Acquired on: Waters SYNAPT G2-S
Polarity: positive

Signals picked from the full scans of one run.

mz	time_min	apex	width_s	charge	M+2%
210.989	23.75	2.5e2	24	-	-
345.002	23.75	2.4e2	17	-	-
332.878	23.75	2.3e2	10	-	-
375.093	23.76	4.9e2	21	-	-
631.103	23.76	4.3e2	19	-	-
282.089	23.76	3.0e2	25	-	-
416.032	23.76	2.9e2	33	-	-
305.152	23.76	2.3e2	32	-	-
504.097	23.76	2.3e2	16	-	-
127.073	23.78	3.3e2	13	-	-
242.280	23.78	2.9e2	5	-	-
331.056	23.78	2.9e2	8	-	-
376.926	23.78	2.7e2	14	-	-
194.076	23.78	2.7e2	11	-	-
688.200	23.80	4.1e2	11	-	-
310.198	23.80	2.7e2	7	-	-
154.084	23.80	2.5e2	9	-	-
591.379	23.80	2.3e2	10	-	-
708.121	23.81	5.3e2	14	-	-
144.030	23.81	5.3e2	8	-	-
164.969	23.81	2.4e2	12	-	-
539.163	23.81	2.4e2	8	-	-
783.136	23.83	4.0e2	15	-	-
143.035	23.83	3.5e2	31	-	-
240.228	23.83	3.4e2	30	-	-
242.982	23.83	3.4e2	21	-	-
283.045	23.83	3.1e2	50	-	-
376.356	23.83	2.7e2	16	-	-
326.963	23.85	3.1e2	19	-	-
280.093	23.85	2.9e2	90	-	-
726.222	23.85	2.6e2	14	-	-
346.340	23.87	3.6e2	9	-	-
503.098	23.87	3.6e2	32	-	-
489.314	23.87	3.0e2	6	-	-
307.048	23.88	4.1e2	15	-	-
139.121	23.88	2.6e2	48	-	-
284.993	23.88	2.6e2	10	-	-
346.127	23.88	2.5e2	24	-	-
472.446	23.88	2.2e2	16	-	-
407.178	23.90	3.2e2	16	-	-
269.016	23.90	3.2e2	11	-	-
332.304	23.90	2.9e2	7	-	-
430.434	23.90	2.6e2	22	-	-
386.118	23.90	2.6e2	35	-	-
231.063	23.90	2.5e2	56	-	-
547.352	23.90	2.2e2	16	-	-
130.157	23.92	4.1e2	22	-	-
356.068	23.92	3.9e2	14	-	-
376.351	23.92	3.7e2	23	-	-
359.119	23.92	3.1e2	21	-	-
366.405	23.95	5.2e2	20	-	-
637.294	23.95	3.1e2	23	-	-
307.051	23.95	2.6e2	9	-	-
125.025	23.96	5.1e2	13	-	-
373.180	23.98	3.2e2	26	-	-
530.515	23.98	3.0e2	7	-	-
659.473	23.98	2.2e2	9	-	-
170.127	24.00	3.4e2	21	-	-
258.273	24.00	3.0e2	10	-	-
423.469	24.00	2.3e2	20	-	-
332.947	24.03	2.3e2	8	-	-
538.159	24.05	4.4e2	18	-	-
689.187	24.05	3.5e2	23	-	-
614.181	24.05	2.4e2	18	-	-
709.118	24.05	2.4e2	35	-	-
282.047	24.07	3.1e2	33	-	-
409.177	24.07	2.4e2	19	-	-
164.970	24.07	2.3e2	6	-	-
430.433	24.08	2.2e2	7	-	-
836.236	24.10	4.3e2	11	-	-
144.100	24.10	3.1e2	20	-	-
329.031	24.10	3.0e2	6	-	-
322.987	24.10	2.5e2	16	-	-
429.086	24.12	3.5e2	31	-	-
332.353	24.12	3.0e2	14	-	-
209.170	24.13	3.2e2	23	-	-
633.107	24.13	2.2e2	6	-	-
242.281	24.17	2.4e2	16	-	-
332.302	24.19	4.6e2	9	-	-
763.213	24.19	3.4e2	33	-	-
453.203	24.19	2.9e2	18	-	-
665.572	24.21	3.8e2	22	-	-
306.302	24.21	2.9e2	16	-	-
199.178	24.21	2.9e2	10	-	-
333.044	24.21	2.3e2	8	-	-
530.521	24.23	5.8e2	29	-	-
160.899	24.23	4.5e2	34	-	-
241.985	24.23	2.9e2	25	-	-
401.211	24.25	5.8e2	26	-	-
375.094	24.25	5.4e2	21	-	-
356.065	24.25	5.0e2	21	-	-
269.018	24.25	4.0e2	36	-	-
329.029	24.25	3.5e2	14	-	-
277.102	24.25	3.1e2	37	-	-
416.031	24.25	2.8e2	21	-	-
468.381	24.25	2.4e2	12	-	-
375.089	24.27	3.5e2	18	-	-
570.582	24.27	2.9e2	7	-	-
633.103	24.27	2.5e2	22	-	-
352.123	24.27	2.4e2	25	-	-
